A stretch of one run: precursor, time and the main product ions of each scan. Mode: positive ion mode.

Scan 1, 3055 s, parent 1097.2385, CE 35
m/z 354.1524(68) 374.1127(46) 489.2526(75) 525.3297(42) 542.5051(123) 545.1975(107) 549.0933(42) 599.4501(70) 603.1744(48) 617.4135(76) 775.4069(107) 789.7336(75) 841.7754(59) 849.7985(66) 880.5909(76) 930.8928(81) 964.8492(93) 974.6149(61) 991.4498(87) 1052.8079(1000) 1053.6818(285) 1079.4307(97).

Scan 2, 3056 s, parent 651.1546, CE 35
m/z 271.1096(1000) 433.2068(48) 475.1379(31) 519.1780(566) 565.2689(40).

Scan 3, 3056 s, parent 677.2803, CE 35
m/z 270.9934(152) 300.3508(80) 411.4272(102) 437.2125(173) 471.8251(150) 513.3250(70) 583.6087(102) 591.4156(70) 608.2377(76) 623.3286(71) 626.1207(86) 627.1944(236) 631.0112(100) 633.2801(163) 639.1813(228) 640.5555(139) 642.9995(174) 645.2525(554) 658.8807(612) 659.5374(1000) 662.5808(82) 663.5471(86).

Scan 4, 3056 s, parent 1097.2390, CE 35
m/z 355.1627(30) 608.3914(165) 691.6128(43) 717.5168(178) 753.3090(163) 794.5196(81) 916.4519(124) 921.0258(206) 934.3790(267) 960.8840(124) 1010.7490(68) 1021.2224(52) 1034.7648(47) 1052.5376(1000) 1053.4868(615) 1060.6614(182) 1074.6360(104) 1078.8323(71).

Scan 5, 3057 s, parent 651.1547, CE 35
m/z 271.0869(1000) 433.0880(55) 475.1602(40) 519.1523(628) 565.0759(58).

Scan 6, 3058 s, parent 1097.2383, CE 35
m/z 390.3297(109) 530.5949(118) 623.1808(161) 637.4141(107) 782.2817(70) 805.3062(81) 831.4819(66) 847.4625(62) 848.7771(252) 878.1473(187) 923.7896(62) 947.8442(58) 952.1565(43) 964.5243(42) 967.7583(63) 975.5958(117) 1023.1931(320) 1024.8660(76) 1034.9780(48) 1052.6670(1000) 1053.5778(421) 1079.8192(81).

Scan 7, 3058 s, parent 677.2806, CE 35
m/z 355.4268(127) 372.9808(92) 408.9717(79) 432.1283(110) 438.5286(78) 461.8110(90) 501.2333(94) 513.8763(91) 514.8665(210) 526.6968(73) 583.5105(177) 599.3203(91) 613.2591(67) 627.3480(410) 632.9281(124) 633.5797(66) 640.9135(198) 641.7117(107) 645.2299(452) 649.4754(235) 658.5662(309) 659.3139(1000).

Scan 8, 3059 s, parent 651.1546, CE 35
m/z 271.0684(1000) 433.2287(53) 475.2281(35) 519.1445(596) 565.1819(71) 632.3512(33).

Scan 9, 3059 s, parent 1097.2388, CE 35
m/z 370.3542(57) 537.2913(62) 627.4453(169) 629.3342(232) 703.6584(124) 726.2251(52) 731.3883(98) 790.4657(102) 835.5442(109) 848.4449(71) 900.2903(197) 916.7408(62) 933.5140(42) 962.3768(121) 996.8705(167) 1011.3782(110) 1030.2319(347) 1034.6987(173) 1052.6082(1000) 1053.7778(574) 1072.2311(163) 1079.7690(39).

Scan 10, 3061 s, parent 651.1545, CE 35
m/z 271.0454(1000) 433.0579(52) 519.1204(569) 565.1320(49).

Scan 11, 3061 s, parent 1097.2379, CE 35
m/z 355.0315(42) 573.2991(147) 600.0398(114) 610.6025(43) 676.4387(164) 718.5383(43) 755.9778(73) 764.2256(49) 782.6873(163) 783.6604(56) 934.5435(105) 950.7196(180) 1010.5629(233) 1011.7147(133) 1022.0457(67) 1048.8655(84) 1050.3514(76) 1052.5688(1000) 1053.6399(567) 1060.3436(41) 1065.6967(324) 1078.6364(211).

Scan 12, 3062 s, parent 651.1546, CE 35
m/z 271.0682(1000) 433.1371(52) 475.2723(36) 519.1826(573) 565.0945(58).

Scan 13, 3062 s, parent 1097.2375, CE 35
m/z 445.9118(62) 484.3302(100) 520.3737(87) 559.5586(154) 769.4425(84) 776.7748(70) 782.8610(119) 847.7705(129) 916.4969(54) 921.8063(161) 934.4810(83) 949.5413(91) 967.5518(113) 970.5017(67) 971.5675(113) 992.7374(115) 1010.5815(59) 1046.2740(129) 1050.2467(92) 1052.5258(1000) 1053.6189(832) 1078.8514(123).

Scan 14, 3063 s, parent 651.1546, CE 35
m/z 271.0757(1000) 272.1175(136) 433.1798(42) 475.1475(35) 519.1985(664) 520.2257(124) 565.1174(42).

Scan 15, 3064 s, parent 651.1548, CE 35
m/z 271.0822(1000) 433.0825(51) 475.2861(31) 519.2101(595) 565.1841(57).

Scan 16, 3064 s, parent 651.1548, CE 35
m/z 271.0757(1000) 272.1263(131) 433.1019(41) 519.1624(595) 520.1429(133) 565.1825(54).

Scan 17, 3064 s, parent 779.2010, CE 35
m/z 271.0954(911) 433.0970(88) 475.2052(35) 519.1814(1000) 531.2755(59) 693.2137(40) 760.4106(37) 761.3242(30).

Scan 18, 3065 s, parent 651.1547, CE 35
m/z 271.1078(1000) 433.0861(45) 475.2015(32) 519.2150(574) 565.1810(53).

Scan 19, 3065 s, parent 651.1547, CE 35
m/z 271.0898(1000) 272.0835(137) 433.1864(44) 475.2239(35) 519.1954(682) 520.3012(137) 565.1879(65).

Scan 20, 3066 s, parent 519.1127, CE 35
m/z 271.0981(1000) 433.1390(38).

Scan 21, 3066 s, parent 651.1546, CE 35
m/z 271.0664(1000) 433.0934(62) 475.1885(34) 519.1587(589) 565.1060(65).

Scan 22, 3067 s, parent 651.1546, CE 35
m/z 271.0718(1000) 272.1510(148) 433.1240(57) 519.1221(613) 520.2482(152) 565.1472(52).

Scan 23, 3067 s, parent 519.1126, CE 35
m/z 271.0975(1000) 433.0272(48).

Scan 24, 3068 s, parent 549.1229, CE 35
m/z 301.0629(1000) 463.1382(213) 505.1094(41).

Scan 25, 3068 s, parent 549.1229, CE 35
m/z 301.1128(1000) 302.1419(307) 463.1226(229) 464.1320(101) 505.2050(41).

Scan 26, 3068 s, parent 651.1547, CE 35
m/z 271.0765(1000) 272.0580(129) 433.1356(48) 475.1835(35) 519.1609(625) 520.1763(141) 565.1566(56).

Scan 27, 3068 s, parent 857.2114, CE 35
m/z 271.0836(707) 321.1970(40) 433.0853(86) 519.1849(1000) 609.2648(46) 651.1873(81) 703.2518(44) 771.1595(40).

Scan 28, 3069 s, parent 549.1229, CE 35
m/z 301.0941(1000) 463.1884(211) 505.1369(53).

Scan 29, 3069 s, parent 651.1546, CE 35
m/z 271.1144(1000) 433.2308(45) 475.2109(35) 519.1365(611) 565.2188(51).

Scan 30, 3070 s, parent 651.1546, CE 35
m/z 271.0736(1000) 272.1053(133) 433.2090(47) 519.1483(619) 520.1574(126) 565.1158(59).

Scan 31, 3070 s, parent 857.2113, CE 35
m/z 271.1663(683) 321.2200(49) 433.0964(85) 475.2775(34) 519.1854(1000) 609.2277(34) 651.2278(65) 771.1539(31).

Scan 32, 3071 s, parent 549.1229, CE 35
m/z 301.1102(1000) 463.1075(179) 505.2448(36).

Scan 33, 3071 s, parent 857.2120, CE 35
m/z 271.0993(663) 321.0789(42) 433.1266(80) 475.1445(32) 519.2346(1000) 587.1810(31) 609.1473(39) 651.3139(54) 771.0186(35).

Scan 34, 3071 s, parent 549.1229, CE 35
m/z 301.1561(1000) 302.1261(363) 463.1270(190) 464.1603(89) 505.1969(45).

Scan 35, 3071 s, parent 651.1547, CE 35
m/z 271.0430(1000) 272.0682(133) 433.1017(40) 475.1617(32) 519.1360(620) 520.2675(143) 565.0729(52).

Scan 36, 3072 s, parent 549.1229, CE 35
m/z 301.1134(1000) 463.1293(161) 505.2012(30).

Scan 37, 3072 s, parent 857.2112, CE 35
m/z 271.0727(612) 321.1421(43) 433.1221(79) 519.1302(1000) 587.1308(33) 609.1387(37) 651.1260(67).

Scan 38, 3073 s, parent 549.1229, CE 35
m/z 301.1291(1000) 302.1145(338) 463.1141(158) 464.2164(79) 505.1578(41).

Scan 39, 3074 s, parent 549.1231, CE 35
m/z 301.0818(1000) 463.1347(142).

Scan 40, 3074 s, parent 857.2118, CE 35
m/z 271.1525(699) 275.1532(30) 321.1732(54) 433.1821(76) 475.1764(37) 519.1459(1000) 609.1710(53) 651.2047(80) 771.0707(38).

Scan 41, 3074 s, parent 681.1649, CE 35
m/z 286.0490(106) 301.1022(1000) 463.1171(60) 505.1401(40) 549.2375(527) 595.2448(53).

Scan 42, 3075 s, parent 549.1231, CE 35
m/z 301.1113(1000) 463.2261(124).

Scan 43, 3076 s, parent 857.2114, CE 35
m/z 271.0679(661) 321.0818(48) 433.1439(83) 519.1541(1000) 609.2734(34) 651.1608(78) 771.1382(34).

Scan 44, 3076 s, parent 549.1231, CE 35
m/z 301.1245(1000) 302.1154(373) 463.0932(124) 464.2250(57).

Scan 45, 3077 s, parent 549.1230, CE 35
m/z 301.0967(1000) 463.1372(114).

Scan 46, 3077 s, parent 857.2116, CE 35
m/z 271.1689(812) 321.2514(69) 433.1684(100) 519.1766(1000) 609.2197(63) 651.2228(77).

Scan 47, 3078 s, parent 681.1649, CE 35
m/z 286.0744(83) 301.1063(1000) 463.2401(57) 549.1750(518) 595.2133(50).

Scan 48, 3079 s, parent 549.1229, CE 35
m/z 301.1132(1000) 463.1298(99).

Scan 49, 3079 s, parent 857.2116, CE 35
m/z 271.0268(701) 321.2527(41) 433.1682(93) 519.1405(1000) 651.1661(68) 703.2132(32) 771.1036(39).

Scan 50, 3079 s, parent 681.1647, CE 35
m/z 286.1884(80) 301.1237(1000) 433.1505(30) 463.1915(49) 505.0510(40) 549.2399(484) 595.0674(54).

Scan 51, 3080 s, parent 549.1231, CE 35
m/z 301.0901(1000) 463.1164(92).

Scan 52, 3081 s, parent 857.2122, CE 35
m/z 271.0931(677) 321.1802(46) 433.2076(86) 519.2401(1000) 609.0944(45) 651.1752(96) 703.1044(44) 771.0229(32).

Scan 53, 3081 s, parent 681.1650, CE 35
m/z 286.0814(100) 301.1291(1000) 463.0829(53) 505.2227(38) 549.2148(477) 595.2377(61).

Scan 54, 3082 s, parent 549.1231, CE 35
m/z 301.0923(1000) 463.0752(89).

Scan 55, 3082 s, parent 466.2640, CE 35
m/z 137.1227(80) 153.8611(43) 211.0870(32) 223.0164(60) 241.0110(122) 251.2277(46) 258.2365(168) 258.8789(485) 269.1876(115) 277.1331(70) 287.1133(38) 295.1160(1000) 303.1862(132) 304.2951(43) 312.8625(46) 317.1624(124) 330.1488(155) 379.2827(44) 421.2664(522) 422.2592(198) 447.3772(110) 448.2734(109).

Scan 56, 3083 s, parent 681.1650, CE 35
m/z 286.1676(99) 301.1146(1000) 463.1819(49) 505.1176(36) 549.1305(461) 595.2177(64).

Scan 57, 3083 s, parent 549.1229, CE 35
m/z 301.1485(1000) 463.1749(78).

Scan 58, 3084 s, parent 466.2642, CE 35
m/z 137.1230(84) 153.9171(31) 223.0204(47) 241.0016(91) 251.1227(34) 258.0363(58) 258.9060(460) 269.1281(86) 277.1231(51) 294.9283(1000) 303.2222(34) 304.2415(41) 317.0411(72) 330.1256(117) 421.2514(165) 422.3241(114) 431.0255(44) 447.4485(45) 448.3443(75).

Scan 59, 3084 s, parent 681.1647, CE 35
m/z 286.0762(96) 301.1117(1000) 463.2287(53) 505.1937(36) 549.1472(515) 595.0762(54).

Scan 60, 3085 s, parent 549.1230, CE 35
m/z 301.1000(1000) 463.1237(77).

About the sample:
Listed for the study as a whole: Petroselinum crispum, blank sample
Mass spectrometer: LTQ-FT (Thermo Fisher Scientific)
Run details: tissue: shoot; treatment: cultivation shelf grown; cultivar: Paramount
Project: LC-MS analysis of parsley
